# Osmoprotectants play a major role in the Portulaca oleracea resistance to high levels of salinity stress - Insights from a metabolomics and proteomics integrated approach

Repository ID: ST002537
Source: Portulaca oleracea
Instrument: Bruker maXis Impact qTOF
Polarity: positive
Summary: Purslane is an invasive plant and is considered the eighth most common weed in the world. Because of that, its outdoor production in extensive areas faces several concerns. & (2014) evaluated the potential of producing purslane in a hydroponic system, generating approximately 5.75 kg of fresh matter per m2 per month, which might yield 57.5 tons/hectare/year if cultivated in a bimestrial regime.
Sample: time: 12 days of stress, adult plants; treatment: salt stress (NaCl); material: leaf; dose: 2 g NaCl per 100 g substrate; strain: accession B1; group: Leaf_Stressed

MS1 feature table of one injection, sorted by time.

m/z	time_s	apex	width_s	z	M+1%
150.1	931	1.6e3	9	-	-
238.1	931	1.9e3	21	-	-
136.0	931	1.2e3	6	-	-
640.4	932	1.3e3	5	-	-
393.3	932	1.9e3	5	-	-
319.3	932	1.1e3	2	-	-
523.6	933	1.7e3	16	-	-
435.3	933	1.4e3	5	-	-
256.3	933	2.4e3	12	-	-
243.2	933	1.6e3	2	-	-
636.0	934	2.3e3	23	-	-
355.3	934	2.0e3	20	-	-
81.0	934	1.5e3	8	-	-
349.2	935	1.5e3	11	-	-
537.9	935	1.4e3	4	-	-
323.1	935	2.3e3	49	-	-
242.2	935	1.8e3	4	-	-
570.5	936	2.6e3	4	-	-
297.2	936	1.3e3	4	-	-
393.3	936	1.6e3	3	-	-
526.4	937	2.3e3	5	-	-
569.4	937	2.2e3	28	-	-
515.9	937	1.7e3	4	-	-
604.4	937	1.7e3	2	-	-
345.1	938	2.8e3	4	-	-
551.6	938	2.2e3	30	-	-
640.4	938	1.4e3	13	-	-
89.0	938	2.2e3	5	-	-
307.2	938	2.1e3	4	-	-
585.4	938	2.0e3	22	-	-
600.5	938	1.8e3	7	-	-
560.4	938	1.5e3	2	-	-
571.5	938	1.4e3	2	-	-
635.4	939	2.9e3	4	-	-
393.3	939	1.9e3	4	-	-
385.3	940	2.6e3	5	-	-
788.5	940	1.5e3	5	-	-
532.4	940	1.4e3	2	-	-
435.3	940	1.4e3	6	-	-
144.0	940	1.9e3	8	-	-
493.9	940	1.9e3	5	-	-
239.1	940	1.6e3	3	-	-
397.3	941	1.4e3	7	-	-
283.2	941	1.2e3	3	-	-
256.3	941	2.3e3	28	-	-
344.3	941	1.9e3	3	-	-
263.2	941	2.1e3	6	-	-
571.5	941	1.5e3	2	-	-
699.4	941	1.4e3	2	-	-
549.4	941	1.3e3	9	-	-
694.4	942	1.8e3	3	-	-
424.4	942	1.4e3	4	-	-
477.8	942	1.3e3	2	-	-
393.3	942	1.8e3	4	-	-
245.2	942	1.1e3	1	-	-
81.0	943	2.0e3	4	-	-
573.9	943	1.6e3	4	-	-
242.2	943	1.4e3	5	-	-
655.3	943	1.8e3	4	-	-
649.5	943	1.3e3	2	-	-
644.5	943	2.1e3	3	-	-
421.3	943	1.7e3	4	-	-
571.5	944	1.8e3	2	-	-
659.5	944	1.8e3	7	-	-
607.4	944	2.8e3	4	-	-
527.4	944	2.0e3	7	-	-
576.4	944	1.6e3	5	-	-
605.4	944	2.3e3	5	-	-
245.1	944	1.4e3	5	-	-
611.3	945	2.7e3	5	-	-
568.3	945	1.8e3	3	-	-
638.4	945	2.1e3	27	-	-
530.4	945	1.4e3	4	-	-
600.5	945	2.9e3	6	-	-
150.1	945	2.1e3	13	-	-
561.4	946	2.8e3	5	-	-
474.3	946	1.1e3	2	-	-
551.9	946	1.7e3	6	-	-
664.5	946	1.4e3	6	-	-
186.0	946	1.1e3	2	-	-
518.3	946	2.2e3	5	-	-
577.4	946	1.6e3	6	-	-
620.4	946	1.4e3	5	-	-
435.2	947	2.2e3	4	-	-
532.4	947	1.6e3	11	-	-
89.0	947	1.3e3	4	-	-
518.4	947	1.5e3	3	-	-
635.5	947	2.8e3	13	-	-
488.4	947	2.1e3	14	-	-
533.3	948	2.1e3	3	-	-
393.3	948	1.9e3	3	-	-
489.3	948	2.4e3	5	-	-
527.4	948	2.1e3	4	-	-
134.0	948	1.7e3	7	-	-
162.0	948	1.4e3	7	-	-
421.3	949	2.3e3	7	-	-
445.3	949	1.9e3	5	-	-
451.4	949	1.9e3	4	-	-
403.2	949	1.6e3	4	-	-
336.3	949	1.4e3	5	-	-
151.1	949	2.8e3	26	-	-
527.4	949	2.0e3	1	-	-
107.1	949	1.9e3	4	-	-
751.5	949	1.2e3	4	-	-
147.0	949	1.2e3	3	-	-
239.1	950	1.6e3	6	-	-
327.2	950	1.1e3	2	-	-
398.2	950	1.3e3	1	-	-
702.5	951	2.7e3	13	-	-
349.2	951	1.8e3	11	-	-
109.5	951	1.6e3	8	-	-
144.0	951	1.9e3	6	-	-
371.2	951	1.6e3	4	-	-
268.3	952	1.6e3	4	-	-
663.5	952	2.9e3	19	1	48
529.9	952	2.6e3	11	-	-
98.5	952	2.0e3	16	-	-
659.5	952	1.9e3	6	-	-
707.5	952	1.7e3	7	-	-
523.6	952	1.6e3	17	-	-
723.0	952	1.3e3	3	-	-
590.4	952	1.1e3	3	-	-
530.4	952	1.9e3	7	-	-
371.2	953	1.6e3	3	-	-
679.4	953	1.6e3	5	-	-
160.0	953	1.3e3	3	-	-
615.5	953	2.6e3	19	-	-
571.5	954	2.9e3	24	-	-
427.2	954	2.0e3	3	-	-
527.4	954	2.9e3	3	-	-
393.3	954	2.2e3	6	-	-
370.3	954	2.0e3	7	-	-
245.1	954	1.4e3	5	-	-
637.3	954	2.1e3	4	-	-
510.3	955	1.9e3	10	-	-
577.4	955	2.6e3	18	-	-
591.4	955	2.5e3	29	-	-
507.9	955	2.4e3	15	-	-
508.4	955	2.3e3	13	-	-
751.5	955	1.9e3	10	-	-
620.4	955	1.9e3	7	-	-
194.1	955	2.0e3	4	-	-
576.4	956	1.8e3	11	-	-
590.4	956	1.3e3	2	-	-
228.2	956	1.1e3	4	-	-
245.1	958	1.6e3	5	-	-
378.3	958	2.4e3	33	-	-
723.0	958	1.3e3	3	-	-
465.4	958	2.2e3	27	-	-
459.3	958	2.2e3	28	-	-
663.5	958	1.7e3	3	-	-
686.5	958	1.2e3	2	-	-
503.3	959	2.7e3	25	-	-
334.3	959	1.5e3	9	-	-
580.4	960	2.2e3	17	-	-
393.3	960	1.7e3	2	-	-
162.0	960	1.6e3	17	-	-
663.5	960	2.5e3	9	-	-
245.2	960	2.6e3	4	-	-
642.5	960	1.9e3	5	-	-
700.6	960	1.6e3	3	-	-
647.4	961	2.0e3	4	-	-
694.0	961	1.6e3	9	-	-
584.5	961	1.5e3	8	-	-
656.5	961	1.5e3	3	-	-
422.4	961	1.4e3	5	-	-
385.3	961	2.6e3	4	-	-
598.5	961	2.9e3	4	-	-
603.4	961	2.8e3	3	-	-
577.9	961	2.0e3	13	-	-
497.3	961	1.6e3	3	-	-
485.9	962	1.7e3	10	-	-
559.4	962	2.8e3	5	-	-
98.5	962	1.2e3	6	-	-
554.4	962	2.5e3	5	-	-
619.4	963	2.9e3	11	-	-
439.4	963	1.6e3	19	-	-
147.0	963	1.3e3	3	-	-
613.5	963	2.8e3	10	-	-
407.3	963	1.8e3	2	-	-
723.0	963	1.7e3	19	-	-
725.5	964	2.1e3	44	-	-
515.4	964	2.0e3	4	-	-
339.3	964	1.9e3	18	-	-
393.3	964	1.8e3	5	-	-
256.3	964	2.1e3	1	-	-
656.5	964	1.7e3	3	-	-
239.1	965	2.1e3	20	-	-
582.4	965	1.7e3	12	-	-
385.3	965	2.5e3	8	-	-
576.4	965	1.5e3	4	-	-
722.5	965	2.2e3	47	-	-
256.3	965	1.7e3	1	-	-
160.0	965	1.3e3	2	-	-
612.5	966	1.8e3	5	-	-
427.2	966	1.6e3	5	-	-
545.4	966	1.4e3	4	-	-
590.4	966	1.2e3	3	-	-
238.1	966	1.3e3	5	-	-
194.1	967	2.5e3	9	-	-
